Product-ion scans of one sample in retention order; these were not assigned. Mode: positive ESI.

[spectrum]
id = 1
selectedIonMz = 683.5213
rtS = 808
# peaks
297.7873: 5%
629.0967: 5%
639.2510: 4%
679.5282: 5%
680.5077: 5%
680.5553: 5%
680.9179: 5%
681.4936: 15%
681.5346: 14%
683.5199: 100%

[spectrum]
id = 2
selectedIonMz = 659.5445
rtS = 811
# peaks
133.9754: 3%
213.0152: 2%
243.2178: 2%
358.2515: 3%
589.4531: 3%
655.5231: 3%
656.5227: 16%
657.4381: 4%
657.5397: 63%
659.5529: 100%

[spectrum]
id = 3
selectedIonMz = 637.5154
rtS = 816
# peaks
273.1801: 2%
274.1862: 1%
330.2516: 32%
331.2567: 9%
377.2557: 1%
634.4763: 4%
634.5210: 3%
635.1541: 1%
635.5023: 3%
637.5150: 100%

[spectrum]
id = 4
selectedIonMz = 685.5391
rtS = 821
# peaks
101.0730: 6%
263.1589: 4%
324.1923: 3%
631.4684: 3%
682.5309: 3%
683.4073: 3%
683.4557: 3%
683.5178: 25%
683.6030: 3%
685.5406: 100%

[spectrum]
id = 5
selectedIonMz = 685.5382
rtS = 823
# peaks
101.0710: 10%
156.0461: 3%
263.1565: 3%
586.4545: 3%
629.7687: 2%
644.9066: 2%
682.7326: 3%
683.5148: 8%
683.5503: 14%
685.5372: 100%

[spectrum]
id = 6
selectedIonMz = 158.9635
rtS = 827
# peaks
74.9385: 6%
90.9764: 100%
117.9570: 4%
158.9673: 12%

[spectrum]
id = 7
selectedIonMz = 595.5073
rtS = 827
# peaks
142.9377: 14%
188.0430: 7%
208.2221: 7%
496.3345: 8%
511.2868: 7%
593.4122: 9%
593.4888: 26%
593.6439: 15%
593.9088: 7%
595.4995: 100%

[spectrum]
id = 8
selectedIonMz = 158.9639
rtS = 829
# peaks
90.9622: 21%
90.9767: 100%
91.9808: 8%
99.0813: 10%

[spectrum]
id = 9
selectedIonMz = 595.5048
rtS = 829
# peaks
142.9355: 5%
144.9317: 5%
244.1775: 5%
310.2957: 5%
511.2813: 10%
593.3990: 12%
593.4907: 19%
593.6599: 8%
593.9075: 15%
595.5040: 100%

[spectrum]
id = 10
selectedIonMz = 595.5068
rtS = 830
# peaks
125.1239: 5%
375.0432: 6%
376.9456: 6%
431.2516: 5%
511.2828: 11%
528.4913: 7%
593.2927: 5%
593.4963: 26%
593.9026: 19%
595.5088: 100%

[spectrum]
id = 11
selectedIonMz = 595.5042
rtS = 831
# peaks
142.9400: 10%
160.9536: 6%
258.8893: 7%
498.9476: 6%
574.6270: 5%
592.3411: 5%
592.4068: 5%
593.4855: 10%
593.6477: 19%
595.5045: 100%

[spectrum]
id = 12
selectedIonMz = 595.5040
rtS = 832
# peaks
142.9395: 7%
201.1457: 4%
226.9483: 4%
448.4394: 5%
511.2877: 4%
575.5401: 6%
593.4835: 17%
593.6674: 6%
593.8898: 14%
595.5045: 100%

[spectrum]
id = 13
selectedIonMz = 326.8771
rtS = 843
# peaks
90.9771: 100%
122.8523: 10%
158.9619: 50%
162.9074: 10%
164.1586: 14%
184.8854: 17%
190.8978: 14%
261.8894: 15%
282.2941: 9%
325.1621: 9%

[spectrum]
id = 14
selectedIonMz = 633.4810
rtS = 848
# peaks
226.9511: 9%
233.1527: 5%
307.2624: 14%
329.2379: 7%
330.2510: 35%
630.4475: 7%
630.5242: 10%
631.4669: 36%
631.5269: 48%
633.4821: 100%

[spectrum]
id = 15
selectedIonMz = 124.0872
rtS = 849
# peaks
123.0926: 33%
123.9660: 3%
124.0870: 100%
124.1144: 4%
124.1386: 3%

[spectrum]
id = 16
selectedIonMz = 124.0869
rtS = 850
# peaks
122.9594: 2%
123.0323: 2%
123.0931: 39%
124.0456: 3%
124.0871: 100%

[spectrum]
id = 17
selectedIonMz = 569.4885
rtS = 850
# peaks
226.9569: 4%
255.1275: 5%
283.1401: 5%
301.2873: 4%
430.9126: 5%
438.1461: 4%
554.6813: 4%
567.4455: 8%
567.4788: 18%
569.4900: 100%

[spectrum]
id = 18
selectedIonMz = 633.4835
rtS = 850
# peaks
158.9661: 6%
180.1131: 7%
226.9498: 8%
330.2488: 27%
565.4021: 6%
615.5378: 10%
630.5115: 8%
631.4752: 24%
631.5253: 31%
633.4835: 100%

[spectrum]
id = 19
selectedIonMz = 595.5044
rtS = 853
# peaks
87.0392: 2%
226.9514: 4%
281.2292: 2%
430.9109: 2%
592.4968: 2%
593.4096: 3%
593.4949: 4%
593.5931: 3%
593.7046: 2%
595.5066: 100%

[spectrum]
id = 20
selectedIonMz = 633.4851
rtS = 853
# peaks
241.1183: 9%
307.2630: 9%
324.2085: 7%
330.2546: 26%
565.4553: 7%
630.5134: 10%
631.4053: 9%
631.4622: 18%
631.5281: 37%
633.4833: 100%

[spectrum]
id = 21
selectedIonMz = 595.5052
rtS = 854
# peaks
226.9385: 2%
226.9596: 2%
537.4252: 2%
567.5074: 2%
575.5604: 3%
592.4884: 6%
592.5779: 3%
593.4056: 3%
593.4861: 4%
595.5071: 100%

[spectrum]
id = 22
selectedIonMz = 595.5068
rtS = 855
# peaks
117.0879: 2%
249.1104: 2%
401.9178: 2%
575.5467: 3%
592.4827: 5%
593.3963: 2%
593.4863: 4%
593.5401: 2%
593.7339: 2%
595.5057: 100%

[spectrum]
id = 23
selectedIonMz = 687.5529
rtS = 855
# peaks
518.9841: 2%
564.4528: 3%
583.0969: 3%
667.4553: 4%
667.8141: 4%
668.1261: 5%
684.4321: 3%
684.5592: 5%
685.5385: 22%
687.5547: 100%

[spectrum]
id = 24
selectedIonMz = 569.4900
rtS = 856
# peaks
200.9545: 15%
204.1055: 8%
247.1532: 7%
300.2494: 7%
367.0199: 8%
430.9199: 10%
500.9115: 8%
566.4571: 15%
567.4694: 32%
569.4924: 100%

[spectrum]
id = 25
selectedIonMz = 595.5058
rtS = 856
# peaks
115.0785: 1%
226.9560: 3%
575.5656: 2%
592.4117: 1%
592.4799: 6%
593.3998: 3%
593.4888: 3%
593.8690: 1%
593.8988: 2%
595.5071: 100%

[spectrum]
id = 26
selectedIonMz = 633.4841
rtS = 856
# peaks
227.1039: 6%
264.1749: 4%
307.2626: 9%
324.2000: 9%
330.2524: 13%
565.4531: 10%
630.5180: 7%
631.4444: 5%
631.5287: 28%
633.4842: 100%

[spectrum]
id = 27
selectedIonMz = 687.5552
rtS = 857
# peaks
101.0711: 7%
348.2491: 5%
633.4874: 4%
667.7921: 7%
667.8347: 6%
680.0218: 4%
685.4330: 8%
685.5374: 21%
685.5832: 13%
687.5533: 100%

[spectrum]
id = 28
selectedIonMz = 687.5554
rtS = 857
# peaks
101.0694: 4%
371.1346: 3%
667.4547: 11%
667.7766: 7%
668.1357: 7%
684.5623: 7%
685.1531: 4%
685.4786: 4%
685.5608: 16%
687.5541: 100%

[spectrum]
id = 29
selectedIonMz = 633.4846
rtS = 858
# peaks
131.0061: 4%
205.2024: 3%
267.1297: 9%
324.2032: 10%
330.2479: 14%
510.7614: 4%
630.5140: 9%
631.4672: 6%
631.5242: 11%
633.4838: 100%

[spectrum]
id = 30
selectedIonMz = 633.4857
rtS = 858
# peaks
226.9494: 13%
241.1174: 8%
267.1326: 6%
324.2015: 10%
326.2151: 6%
330.2515: 11%
565.4575: 5%
631.4897: 9%
631.5351: 19%
633.4824: 100%

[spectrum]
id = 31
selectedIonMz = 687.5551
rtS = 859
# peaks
101.0937: 4%
447.3797: 3%
457.4116: 3%
487.4295: 3%
667.4520: 4%
674.4432: 3%
684.5618: 8%
685.4380: 3%
685.5392: 20%
687.5547: 100%

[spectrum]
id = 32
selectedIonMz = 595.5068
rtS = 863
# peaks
83.0889: 3%
90.9771: 4%
226.9500: 3%
295.0472: 3%
317.7274: 3%
362.9275: 4%
592.4873: 11%
593.4880: 7%
593.5312: 3%
595.5056: 100%

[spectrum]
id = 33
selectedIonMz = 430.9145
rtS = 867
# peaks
90.9772: 50%
158.9638: 32%
162.1368: 11%
184.8932: 10%
226.9510: 100%
294.9349: 19%
296.0041: 11%
298.0296: 12%
375.2038: 9%
429.2916: 19%

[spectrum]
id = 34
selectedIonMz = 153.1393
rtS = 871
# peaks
151.9974: 5%
152.1178: 15%
153.0384: 7%
153.0644: 5%
153.0992: 8%
153.1405: 100%

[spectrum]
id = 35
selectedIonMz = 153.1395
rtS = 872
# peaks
114.0929: 6%
153.1387: 100%

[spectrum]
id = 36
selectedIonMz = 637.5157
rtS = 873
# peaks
101.0721: 11%
158.9643: 14%
362.9321: 7%
496.9005: 6%
498.9113: 9%
634.4298: 7%
634.4888: 59%
634.5397: 5%
635.5037: 25%
637.5204: 100%

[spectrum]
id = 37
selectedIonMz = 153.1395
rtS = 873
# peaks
152.0935: 6%
152.1205: 15%
152.9150: 7%
153.1383: 100%

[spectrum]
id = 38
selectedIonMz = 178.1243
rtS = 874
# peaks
91.0536: 10%
119.0494: 19%
136.1171: 6%
138.1053: 12%
160.0773: 7%
162.0959: 5%
178.1267: 100%

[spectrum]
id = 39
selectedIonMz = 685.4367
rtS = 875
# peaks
215.1271: 3%
226.9542: 7%
286.8618: 3%
407.3658: 3%
648.6949: 3%
651.4450: 5%
681.5493: 3%
682.5562: 4%
683.5608: 8%
685.4349: 100%

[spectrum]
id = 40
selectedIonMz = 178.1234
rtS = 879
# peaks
91.0549: 5%
92.0607: 6%
113.0695: 3%
119.0483: 14%
121.0654: 2%
163.0906: 5%
178.1258: 100%

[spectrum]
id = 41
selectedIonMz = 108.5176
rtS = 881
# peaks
80.9385: 29%
87.0014: 15%
96.0107: 51%
97.0102: 100%
98.0152: 56%
106.0129: 33%
106.9442: 15%

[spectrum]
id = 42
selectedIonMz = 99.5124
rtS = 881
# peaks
78.9976: 8%
87.0021: 3%
88.0053: 33%
89.0040: 6%
92.9480: 3%
96.9691: 3%
97.0097: 100%
98.0064: 25%

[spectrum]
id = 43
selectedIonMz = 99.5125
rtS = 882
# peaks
74.9350: 5%
78.9983: 6%
87.0059: 5%
88.0040: 35%
89.0008: 2%
92.9497: 2%
96.0091: 4%
96.9271: 2%
97.0098: 100%
98.0071: 12%

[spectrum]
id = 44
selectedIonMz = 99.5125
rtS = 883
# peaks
78.0010: 2%
87.0038: 41%
88.0048: 41%
89.0040: 10%
92.9495: 2%
96.0099: 47%
97.0092: 100%
98.0079: 23%

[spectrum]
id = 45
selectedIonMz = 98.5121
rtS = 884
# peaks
77.9999: 10%
85.9910: 2%
86.0055: 9%
87.0037: 100%
88.0043: 11%
90.1215: 2%
90.9462: 4%
95.0093: 8%
96.0089: 62%
97.0105: 11%

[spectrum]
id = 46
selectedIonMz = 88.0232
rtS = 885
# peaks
74.9383: 6%
77.0013: 23%
77.9992: 50%
86.0062: 100%

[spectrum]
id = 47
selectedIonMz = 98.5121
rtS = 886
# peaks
86.0068: 10%
87.0041: 100%
88.0042: 3%
90.9462: 4%
95.0118: 9%
96.0093: 98%
97.0102: 8%

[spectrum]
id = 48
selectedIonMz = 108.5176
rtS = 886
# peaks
77.0005: 5%
77.9985: 4%
86.0066: 17%
87.0038: 100%
90.9466: 6%
95.0113: 16%
96.0096: 58%
98.0155: 5%
99.9493: 3%
105.0129: 4%

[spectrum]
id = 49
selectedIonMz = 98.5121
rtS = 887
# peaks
76.9994: 3%
77.9984: 12%
82.9953: 2%
86.0054: 10%
87.0038: 82%
88.0044: 5%
90.9454: 4%
95.0119: 3%
96.0090: 100%
97.0099: 4%

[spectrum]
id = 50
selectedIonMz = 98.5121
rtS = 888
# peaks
77.9991: 7%
86.0067: 7%
87.0041: 93%
90.9468: 7%
95.0117: 7%
95.9793: 3%
96.0096: 100%
97.0095: 7%

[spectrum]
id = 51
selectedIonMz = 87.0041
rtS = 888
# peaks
77.0022: 56%
87.0052: 100%

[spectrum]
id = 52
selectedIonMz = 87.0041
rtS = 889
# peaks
77.9995: 20%
78.4966: 27%
87.0039: 100%

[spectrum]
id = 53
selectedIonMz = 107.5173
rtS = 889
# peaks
77.0014: 13%
86.0067: 100%
87.0038: 18%
88.9775: 13%
90.0112: 15%
94.9896: 14%
95.0109: 74%
97.9529: 22%
98.9988: 12%
99.0144: 27%

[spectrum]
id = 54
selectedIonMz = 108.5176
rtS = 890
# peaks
77.9979: 7%
81.9992: 2%
86.0068: 21%
87.0043: 100%
90.9482: 4%
95.0113: 15%
96.0092: 95%
98.0142: 3%
99.0125: 6%
105.0133: 7%

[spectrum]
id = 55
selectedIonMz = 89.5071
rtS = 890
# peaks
77.9988: 6%
86.0066: 9%
87.0041: 100%

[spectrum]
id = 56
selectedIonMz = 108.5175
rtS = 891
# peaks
77.9985: 9%
86.0055: 20%
87.0036: 100%
95.0116: 14%
96.0094: 50%
98.0134: 7%
99.0111: 4%
99.9474: 6%
104.0212: 3%
105.0127: 5%

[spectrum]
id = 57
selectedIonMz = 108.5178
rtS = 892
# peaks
77.0018: 3%
78.0001: 6%
86.0062: 33%
87.0040: 100%
90.9471: 4%
95.0119: 11%
96.0092: 83%
98.0130: 3%
104.0178: 3%
105.0145: 11%

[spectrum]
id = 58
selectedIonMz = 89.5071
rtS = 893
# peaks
77.9986: 11%
86.0063: 13%
87.0041: 100%

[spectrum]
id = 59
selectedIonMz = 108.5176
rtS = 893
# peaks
77.9992: 17%
86.0057: 9%
87.0043: 100%
95.0118: 33%
96.0090: 91%
98.0120: 4%
98.8706: 3%
99.9496: 4%
104.0141: 4%
105.0146: 13%

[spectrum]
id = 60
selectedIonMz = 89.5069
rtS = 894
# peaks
77.9982: 8%
86.0064: 10%
87.0042: 100%

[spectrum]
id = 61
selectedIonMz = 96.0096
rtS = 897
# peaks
77.0021: 3%
77.9409: 2%
77.9980: 4%
85.0059: 3%
86.0065: 8%
87.0043: 100%
89.9419: 2%
90.9475: 13%
92.9854: 4%
96.0094: 59%

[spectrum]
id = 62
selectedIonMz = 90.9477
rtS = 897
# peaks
76.9325: 4%
77.9929: 5%
84.0416: 2%
87.0041: 100%
88.9502: 3%
90.9470: 19%

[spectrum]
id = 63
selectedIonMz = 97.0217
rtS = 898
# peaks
77.9986: 9%
85.0081: 2%
86.0076: 11%
87.0042: 100%
88.0043: 5%
90.9478: 9%
95.0116: 3%

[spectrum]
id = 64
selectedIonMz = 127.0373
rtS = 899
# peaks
84.0443: 8%
84.9373: 9%
84.9601: 100%
93.0209: 9%
100.9461: 10%
102.9497: 20%
116.9728: 16%
118.9710: 8%
123.9705: 10%
125.0856: 9%

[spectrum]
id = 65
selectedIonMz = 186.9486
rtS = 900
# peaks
90.9432: 20%
114.9730: 16%
117.9816: 53%
119.9462: 15%
119.9742: 43%
128.9485: 42%
136.9526: 40%
153.9600: 16%
163.9400: 50%
181.9524: 100%

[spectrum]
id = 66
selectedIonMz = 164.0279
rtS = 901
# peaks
83.9417: 13%
84.9602: 100%
90.9546: 12%
100.9661: 12%
102.9706: 25%
116.9721: 30%
120.9766: 13%
131.9710: 12%
140.9532: 12%
149.9696: 12%

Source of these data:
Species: Mus musculus
Instrument: maXis
Preparation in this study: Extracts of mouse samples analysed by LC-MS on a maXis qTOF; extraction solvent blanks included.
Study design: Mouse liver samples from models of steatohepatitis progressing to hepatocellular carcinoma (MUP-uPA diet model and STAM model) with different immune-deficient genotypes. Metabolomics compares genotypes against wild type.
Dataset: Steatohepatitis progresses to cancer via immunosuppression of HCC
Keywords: HCC, NAFLD, NASH
